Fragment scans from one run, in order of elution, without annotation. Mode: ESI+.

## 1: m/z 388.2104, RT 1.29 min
Moderate (5-30%) | 355.184, 307.164, 242.104, 212.130, 194.116, 170.080, 164.106, 128.106, 116.073
Major (above 30% of base peak) | 230.137

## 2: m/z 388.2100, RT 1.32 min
Moderate (5-30%) | 373.193, 355.184, 307.163, 248.153, 242.100, 229.155, 215.025, 212.126, 116.072
Major (above 30% of base peak) | 230.138

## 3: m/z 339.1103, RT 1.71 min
Minor (below 5%) | 271.076, 267.050
Moderate (5-30%) | 339.107, 163.074, 105.034
Major (above 30% of base peak) | 337.103

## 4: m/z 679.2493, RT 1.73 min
Minor (below 5%) | 367.141
Moderate (5-30%) | 366.137, 338.106
Major (above 30% of base peak) | 365.135, 337.104

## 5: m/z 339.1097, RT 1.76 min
Minor (below 5%) | 181.053
Moderate (5-30%) | 163.075, 105.034
Major (above 30% of base peak) | 337.104

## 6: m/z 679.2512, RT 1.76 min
Minor (below 5%) | 367.140
Moderate (5-30%) | 366.138, 338.107
Major (above 30% of base peak) | 365.136, 337.104

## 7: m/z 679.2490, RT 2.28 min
Minor (below 5%) | 367.138
Moderate (5-30%) | 366.137, 338.105
Major (above 30% of base peak) | 365.134, 337.103

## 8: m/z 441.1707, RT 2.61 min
Minor (below 5%) | 185.044
Moderate (5-30%) | 371.064, 261.064, 233.071, 204.073, 149.059
Major (above 30% of base peak) | 441.171

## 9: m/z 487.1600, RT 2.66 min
Minor (below 5%) | 261.064, 241.137, 210.081
Moderate (5-30%) | 303.071, 302.075, 216.120
Major (above 30% of base peak) | 301.072, 209.078

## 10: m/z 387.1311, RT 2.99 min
Minor (below 5%) | 267.073, 214.047, 193.038
Moderate (5-30%) | 250.066, 232.055, 195.031, 140.067
Major (above 30% of base peak) | 249.063, 231.052, 213.043

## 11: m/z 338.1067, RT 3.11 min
Moderate (5-30%) | 336.183, 249.106, 183.110, 116.072, 105.030
Major (above 30% of base peak) | 338.108, 197.128

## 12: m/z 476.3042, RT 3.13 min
Moderate (5-30%) | 265.101, 183.091, 177.111, 130.064
Major (above 30% of base peak) | 279.138, 229.096, 211.076, 184.074, 133.085, 89.060

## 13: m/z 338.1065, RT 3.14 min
Moderate (5-30%) | 235.149, 197.125, 120.081, 119.085
Major (above 30% of base peak) | 338.106, 319.152, 167.071, 98.974, 86.097, 70.067

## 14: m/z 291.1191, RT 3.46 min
Minor (below 5%) | 245.069, 211.049, 165.088, 153.091, 95.085
Moderate (5-30%) | 121.065
Major (above 30% of base peak) | 291.118

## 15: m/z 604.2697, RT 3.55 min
Minor (below 5%) | 417.165, 281.090
Moderate (5-30%) | 433.173, 416.166, 264.082, 245.069, 227.058
Major (above 30% of base peak) | 415.162, 263.079

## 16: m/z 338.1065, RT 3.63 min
Moderate (5-30%) | 321.217, 136.075, 123.081
Major (above 30% of base peak) | 338.111, 336.188, 335.181, 249.147, 167.069, 165.074, 164.072

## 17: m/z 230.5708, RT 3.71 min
Moderate (5-30%) | 216.025, 160.990, 106.037, 95.049, 77.039
Major (above 30% of base peak) | 215.021, 197.011, 179.001, 149.059, 105.034

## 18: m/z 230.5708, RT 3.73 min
Moderate (5-30%) | 160.991, 150.062, 106.036, 95.049, 77.039
Major (above 30% of base peak) | 215.022, 197.011, 179.001, 149.059, 105.033

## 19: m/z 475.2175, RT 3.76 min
Moderate (5-30%) | 297.148, 279.137, 237.089, 230.099, 223.075, 188.070, 183.090, 130.065
Major (above 30% of base peak) | 229.096, 184.075

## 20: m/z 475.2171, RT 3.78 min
Moderate (5-30%) | 297.149, 279.136, 267.119, 230.099, 188.070, 185.081, 183.091, 130.065
Major (above 30% of base peak) | 229.096, 184.074

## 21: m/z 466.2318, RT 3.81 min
Minor (below 5%) | 286.161, 271.142
Moderate (5-30%) | 466.232, 345.175, 343.163, 285.158
Major (above 30% of base peak) | 344.171

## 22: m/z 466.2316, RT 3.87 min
Minor (below 5%) | 286.161, 271.143
Moderate (5-30%) | 466.232, 345.175, 343.164, 285.158
Major (above 30% of base peak) | 344.171

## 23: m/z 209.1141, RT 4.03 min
Minor (below 5%) | 164.105, 106.041, 99.043
Moderate (5-30%) | 109.067, 95.049, 77.039
Major (above 30% of base peak) | 149.060, 105.034

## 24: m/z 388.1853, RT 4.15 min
Moderate (5-30%) | 230.100, 188.070, 185.077, 183.092, 175.118, 156.079, 146.060
Major (above 30% of base peak) | 229.096, 184.074, 130.064

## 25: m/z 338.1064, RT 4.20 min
Moderate (5-30%) | 319.186, 176.070, 165.086, 147.115, 143.084, 93.071
Major (above 30% of base peak) | 338.106, 336.184, 335.181, 95.087

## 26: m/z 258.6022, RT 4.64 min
Moderate (5-30%) | 179.001, 162.112, 160.990, 144.102, 106.036, 85.028
Major (above 30% of base peak) | 215.022, 197.011, 163.075, 105.033

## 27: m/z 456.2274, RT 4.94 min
Moderate (5-30%) | 453.240, 453.210, 161.093
Major (above 30% of base peak) | 456.230, 453.272, 385.186, 285.104, 149.097, 149.059, 119.086

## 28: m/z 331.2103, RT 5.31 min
Minor (below 5%) | 189.113, 165.055, 153.092, 107.085
Moderate (5-30%) | 180.102, 150.062, 125.095, 105.033, 97.101
Major (above 30% of base peak) | 149.059

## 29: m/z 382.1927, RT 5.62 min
Minor (below 5%) | 380.117, 217.130, 125.095
Moderate (5-30%) | 259.152, 216.130, 150.062
Major (above 30% of base peak) | 215.127, 149.059, 105.033

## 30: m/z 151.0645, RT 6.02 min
Minor (below 5%) | 96.053
Moderate (5-30%) | 149.059, 106.038, 77.039
Major (above 30% of base peak) | 105.035, 95.049

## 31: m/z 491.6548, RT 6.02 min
Moderate (5-30%) | 476.108, 475.105, 389.090, 371.080, 335.099, 285.063, 215.022
Major (above 30% of base peak) | 334.095, 149.059, 105.033

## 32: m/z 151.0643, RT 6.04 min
Minor (below 5%) | 96.053, 78.043
Moderate (5-30%) | 149.059, 106.038, 77.039
Major (above 30% of base peak) | 105.035, 95.049

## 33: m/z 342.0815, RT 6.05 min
Moderate (5-30%) | 283.026, 238.999, 212.984, 195.009, 168.993, 163.075, 150.983, 95.050
Major (above 30% of base peak) | 149.059, 105.034

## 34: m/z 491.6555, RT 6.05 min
Moderate (5-30%) | 476.109, 475.106, 389.090, 371.079, 335.099, 285.064, 215.021
Major (above 30% of base peak) | 334.096, 149.059, 105.033

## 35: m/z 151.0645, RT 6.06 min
Minor (below 5%) | 96.053
Moderate (5-30%) | 149.059, 106.038, 77.039
Major (above 30% of base peak) | 105.035, 95.049

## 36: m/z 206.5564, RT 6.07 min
Moderate (5-30%) | 180.003, 160.990, 150.982, 117.003, 106.048, 95.049, 77.038
Major (above 30% of base peak) | 197.013, 179.000, 105.035

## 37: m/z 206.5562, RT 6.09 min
Minor (below 5%) | 184.002
Moderate (5-30%) | 168.991, 160.992, 150.986, 106.038, 95.051, 77.040
Major (above 30% of base peak) | 197.011, 179.001, 105.034

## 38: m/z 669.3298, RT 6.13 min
Moderate (5-30%) | 669.331, 392.238, 374.228, 371.210, 355.215, 353.196, 338.106, 337.105
Major (above 30% of base peak) | 391.236, 373.226

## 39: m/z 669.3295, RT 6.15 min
Moderate (5-30%) | 669.328, 374.227, 355.216, 353.195, 353.077, 338.108, 337.104
Major (above 30% of base peak) | 391.235, 373.225, 371.208

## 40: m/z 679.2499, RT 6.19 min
Minor (below 5%) | 677.439, 387.074, 367.139
Moderate (5-30%) | 366.138, 365.229, 338.106
Major (above 30% of base peak) | 365.135, 337.103

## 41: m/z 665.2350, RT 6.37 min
Moderate (5-30%) | 352.122, 338.108
Major (above 30% of base peak) | 351.119, 337.104

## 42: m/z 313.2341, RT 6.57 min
Moderate (5-30%) | 313.234, 150.064
Major (above 30% of base peak) | 149.059, 105.034

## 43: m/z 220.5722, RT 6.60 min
Moderate (5-30%) | 216.024, 160.992, 150.983, 117.002, 95.048, 77.040
Major (above 30% of base peak) | 215.022, 197.011, 179.000, 105.035

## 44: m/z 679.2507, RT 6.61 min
Moderate (5-30%) | 366.138, 338.107
Major (above 30% of base peak) | 365.135, 337.104

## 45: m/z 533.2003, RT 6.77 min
Moderate (5-30%) | 521.147, 504.139, 381.100, 301.109, 215.023
Major (above 30% of base peak) | 503.137, 399.111, 362.127, 163.075, 105.033

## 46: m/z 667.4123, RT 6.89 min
Major (above 30% of base peak) | 371.163, 366.139, 365.136, 291.232, 247.204, 177.111, 166.091, 144.077, 133.086, 89.060

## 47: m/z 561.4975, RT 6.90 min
Moderate (5-30%) | 543.486, 451.237, 307.268, 247.210, 177.116, 133.088, 124.083, 121.066, 89.062
Major (above 30% of base peak) | 561.498

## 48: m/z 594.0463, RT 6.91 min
Moderate (5-30%) | 291.235
Major (above 30% of base peak) | 495.264, 451.239, 407.211, 247.210, 177.115, 144.079, 133.088, 121.067, 89.062

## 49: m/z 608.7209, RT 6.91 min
Major (above 30% of base peak) | 605.433, 451.238, 407.212, 291.236, 247.210, 177.115, 144.079, 133.088, 121.067, 89.062

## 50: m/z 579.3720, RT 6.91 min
Moderate (5-30%) | 291.237
Major (above 30% of base peak) | 451.238, 407.210, 247.209, 177.115, 166.093, 144.080, 133.088, 121.066, 89.062

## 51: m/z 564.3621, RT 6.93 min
Major (above 30% of base peak) | 562.510, 562.422, 561.507, 561.417, 451.244, 247.215, 177.119, 133.090, 121.068, 89.063

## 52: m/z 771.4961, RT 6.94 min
Minor (below 5%) | 769.500, 144.082
Moderate (5-30%) | 768.989, 768.478, 291.241, 247.213, 177.118, 133.090, 89.063
Major (above 30% of base peak) | 771.488

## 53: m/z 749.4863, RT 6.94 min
Moderate (5-30%) | 451.245, 166.097
Major (above 30% of base peak) | 746.973, 746.464, 291.241, 247.213, 177.118, 144.081, 133.090, 89.063

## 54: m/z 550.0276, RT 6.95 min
Moderate (5-30%) | 495.271, 165.095, 144.082
Major (above 30% of base peak) | 451.244, 407.218, 247.212, 177.118, 133.090, 121.069, 89.063

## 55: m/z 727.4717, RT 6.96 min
Minor (below 5%) | 144.083, 121.069
Moderate (5-30%) | 724.959, 724.455, 291.242, 247.215, 177.119, 133.091, 89.064
Major (above 30% of base peak) | 727.464

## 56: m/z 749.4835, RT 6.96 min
Minor (below 5%) | 747.481, 144.082
Moderate (5-30%) | 746.976, 746.469, 291.243, 247.215, 177.119, 133.091, 89.063
Major (above 30% of base peak) | 749.479

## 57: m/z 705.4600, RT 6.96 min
Minor (below 5%) | 365.149, 121.069
Moderate (5-30%) | 702.945, 702.442, 291.243, 247.215, 177.119, 133.091, 89.063
Major (above 30% of base peak) | 705.451

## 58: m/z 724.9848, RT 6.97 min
Moderate (5-30%) | 407.219, 166.097, 165.098, 121.069
Major (above 30% of base peak) | 291.243, 247.215, 177.119, 144.082, 133.091, 89.064

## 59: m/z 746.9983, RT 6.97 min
Moderate (5-30%) | 451.247, 407.219, 166.096, 144.083, 121.069
Major (above 30% of base peak) | 291.242, 247.215, 177.119, 133.091, 89.063

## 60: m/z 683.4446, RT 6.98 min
Minor (below 5%) | 681.433, 291.244, 177.120, 121.070
Moderate (5-30%) | 680.932, 680.431, 247.216, 133.091, 89.064
Major (above 30% of base peak) | 683.440

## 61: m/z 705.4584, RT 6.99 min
Minor (below 5%) | 703.451, 365.152, 291.244
Moderate (5-30%) | 702.948, 702.446, 247.216, 177.120, 133.092, 89.064
Major (above 30% of base peak) | 705.454

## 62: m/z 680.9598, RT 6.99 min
Moderate (5-30%) | 407.221, 166.098
Major (above 30% of base peak) | 365.151, 337.119, 291.245, 247.216, 177.120, 133.092, 121.070, 89.064

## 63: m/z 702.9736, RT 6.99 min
Moderate (5-30%) | 451.249, 365.151, 166.097, 121.070
Major (above 30% of base peak) | 291.244, 247.216, 177.120, 144.083, 133.092, 89.064

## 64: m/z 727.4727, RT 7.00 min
Minor (below 5%) | 166.097, 144.083
Moderate (5-30%) | 724.963, 724.460, 291.243, 247.217, 177.119, 133.091, 89.064
Major (above 30% of base peak) | 727.468

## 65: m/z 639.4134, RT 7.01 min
Minor (below 5%) | 637.405, 291.243, 177.119, 121.070, 89.064
Moderate (5-30%) | 636.902, 636.402, 247.216, 133.091
Major (above 30% of base peak) | 639.410

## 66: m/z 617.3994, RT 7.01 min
Minor (below 5%) | 615.391, 540.027, 177.119, 121.069, 89.064
Moderate (5-30%) | 614.889, 614.387, 247.215, 133.091
Major (above 30% of base peak) | 617.396

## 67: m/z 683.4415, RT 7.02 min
Minor (below 5%) | 365.151, 291.244, 144.083
Moderate (5-30%) | 680.931, 680.428, 247.215, 177.119, 133.091, 89.064
Major (above 30% of base peak) | 683.438

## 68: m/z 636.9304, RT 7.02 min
Moderate (5-30%) | 451.244
Major (above 30% of base peak) | 407.220, 337.117, 291.243, 247.215, 177.119, 144.083, 133.091, 121.070, 89.063

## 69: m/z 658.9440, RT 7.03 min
Moderate (5-30%) | 451.248, 166.098, 121.069
Major (above 30% of base peak) | 365.149, 291.244, 247.215, 177.119, 144.083, 133.091, 89.064

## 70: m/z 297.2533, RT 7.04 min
Moderate (5-30%) | 170.132, 155.149, 135.121, 109.105, 107.090, 93.073, 81.074, 67.059
Major (above 30% of base peak) | 169.129, 95.089

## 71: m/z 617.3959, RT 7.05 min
Minor (below 5%) | 247.216, 177.118
Moderate (5-30%) | 614.886, 614.384, 540.023, 320.239, 133.091, 89.063
Major (above 30% of base peak) | 617.393, 319.236

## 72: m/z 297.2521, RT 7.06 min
Moderate (5-30%) | 169.163, 135.121, 109.106, 107.089, 93.073
Major (above 30% of base peak) | 183.144, 169.128, 155.149, 95.088, 81.073

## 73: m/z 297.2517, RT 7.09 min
Moderate (5-30%) | 251.244, 184.147, 169.127, 135.121, 121.104, 109.105, 95.088, 81.073
Major (above 30% of base peak) | 183.144, 169.164

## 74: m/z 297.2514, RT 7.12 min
Moderate (5-30%) | 251.243, 169.164, 109.104, 81.073
Major (above 30% of base peak) | 183.143, 153.132, 135.121, 107.089, 95.089, 93.073

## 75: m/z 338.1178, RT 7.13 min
Moderate (5-30%) | 223.135, 153.134, 149.016, 95.089
Major (above 30% of base peak) | 338.117, 303.196, 285.186, 273.108, 174.078, 105.035

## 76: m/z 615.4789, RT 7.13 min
Minor (below 5%) | 133.090
Moderate (5-30%) | 320.238
Major (above 30% of base peak) | 319.234

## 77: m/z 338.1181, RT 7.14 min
Moderate (5-30%) | 251.088, 215.034, 105.035, 93.070
Major (above 30% of base peak) | 338.119

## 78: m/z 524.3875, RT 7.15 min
Minor (below 5%) | 522.325, 521.324, 258.118
Moderate (5-30%) | 524.387, 506.376, 341.315, 185.082, 125.004, 104.111
Major (above 30% of base peak) | 184.079

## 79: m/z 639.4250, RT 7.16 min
Moderate (5-30%) | 376.257, 371.221, 358.245, 341.218, 340.235, 339.231, 337.115
Major (above 30% of base peak) | 639.426, 375.254, 357.242

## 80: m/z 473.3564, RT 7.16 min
Minor (below 5%) | 471.309, 427.336, 375.255, 358.245, 177.114, 133.091, 89.063
Moderate (5-30%) | 357.244, 339.229
Major (above 30% of base peak) | 473.361

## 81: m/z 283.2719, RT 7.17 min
Major (above 30% of base peak) | 149.137, 135.121, 121.105, 109.104, 107.089, 97.105, 97.068, 95.089, 93.073, 83.089

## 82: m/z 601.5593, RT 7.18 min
Moderate (5-30%) | 284.276, 266.264, 167.148, 153.132, 149.137, 139.116, 135.121
Major (above 30% of base peak) | 283.272, 265.261, 247.250

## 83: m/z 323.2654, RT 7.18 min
Major (above 30% of base peak) | 247.248, 149.136, 135.121, 121.104, 109.105, 107.089, 97.105, 95.089, 93.073, 83.089

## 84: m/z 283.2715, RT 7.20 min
Major (above 30% of base peak) | 149.137, 135.121, 121.105, 107.089, 97.104, 97.068, 95.089, 93.073, 83.088, 81.073

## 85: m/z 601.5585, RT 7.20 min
Moderate (5-30%) | 284.275, 266.264, 167.148, 163.153, 153.132, 149.137, 139.116
Major (above 30% of base peak) | 283.272, 265.261, 247.249

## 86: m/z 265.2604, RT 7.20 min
Major (above 30% of base peak) | 247.250, 149.136, 135.121, 121.105, 109.105, 107.089, 95.089, 93.073, 83.089, 81.073

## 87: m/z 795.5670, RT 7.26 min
Minor (below 5%) | 793.540, 793.506, 792.619, 792.496, 493.257, 264.275, 133.090
Major (above 30% of base peak) | 795.568

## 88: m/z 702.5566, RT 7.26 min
Moderate (5-30%) | 503.322, 365.147, 315.298, 221.144, 134.094
Major (above 30% of base peak) | 702.558, 685.527, 177.117, 133.090, 89.063

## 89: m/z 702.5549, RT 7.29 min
Moderate (5-30%) | 686.535, 685.529, 365.145, 221.142, 111.119, 85.104
Major (above 30% of base peak) | 702.555, 177.117, 133.089, 89.063

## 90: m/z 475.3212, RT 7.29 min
Minor (below 5%) | 303.190, 277.101, 207.060, 177.118, 89.062
Moderate (5-30%) | 472.813, 472.310, 133.089
Major (above 30% of base peak) | 475.319, 473.357

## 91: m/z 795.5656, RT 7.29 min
Minor (below 5%) | 793.508, 264.276, 133.089
Major (above 30% of base peak) | 795.566

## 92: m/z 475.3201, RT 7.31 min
Minor (below 5%) | 277.098, 177.119
Moderate (5-30%) | 473.313, 472.813, 144.080, 133.091, 89.063
Major (above 30% of base peak) | 475.321, 473.356, 472.312

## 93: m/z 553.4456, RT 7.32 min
Moderate (5-30%) | 371.235, 333.202, 289.167, 184.076, 85.104, 71.090
Major (above 30% of base peak) | 551.367, 177.116, 133.090, 89.062

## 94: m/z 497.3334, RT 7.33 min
Minor (below 5%) | 495.829, 481.276, 233.079, 177.115
Moderate (5-30%) | 495.326, 494.826, 494.323, 133.090, 89.063
Major (above 30% of base peak) | 497.332

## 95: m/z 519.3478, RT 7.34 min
Minor (below 5%) | 333.201, 177.116, 166.093, 144.079, 89.063
Moderate (5-30%) | 516.843, 516.340, 133.090
Major (above 30% of base peak) | 519.347, 517.385

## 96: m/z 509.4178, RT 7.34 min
Moderate (5-30%) | 507.339, 333.195, 327.210, 151.117, 134.093, 104.111, 85.104
Major (above 30% of base peak) | 177.116, 133.089, 89.062

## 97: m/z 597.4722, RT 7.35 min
Moderate (5-30%) | 595.397, 221.144, 134.091, 127.151, 117.095, 113.135, 85.103
Major (above 30% of base peak) | 177.116, 133.089, 89.062

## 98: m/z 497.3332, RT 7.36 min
Minor (below 5%) | 443.339, 289.170, 177.117, 144.081
Moderate (5-30%) | 495.330, 494.825, 494.323, 133.089, 89.063
Major (above 30% of base peak) | 497.333

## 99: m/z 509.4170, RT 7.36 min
Moderate (5-30%) | 507.342, 362.244, 289.172, 184.079, 104.110, 85.104, 71.090
Major (above 30% of base peak) | 177.115, 133.089, 89.062

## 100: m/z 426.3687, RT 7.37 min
Minor (below 5%) | 121.108
Moderate (5-30%) | 373.233, 367.294, 355.224, 277.105, 274.188, 144.107, 89.063
Major (above 30% of base peak) | 426.368, 85.031

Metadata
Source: Homo sapiens
Acquired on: maXis
Preparation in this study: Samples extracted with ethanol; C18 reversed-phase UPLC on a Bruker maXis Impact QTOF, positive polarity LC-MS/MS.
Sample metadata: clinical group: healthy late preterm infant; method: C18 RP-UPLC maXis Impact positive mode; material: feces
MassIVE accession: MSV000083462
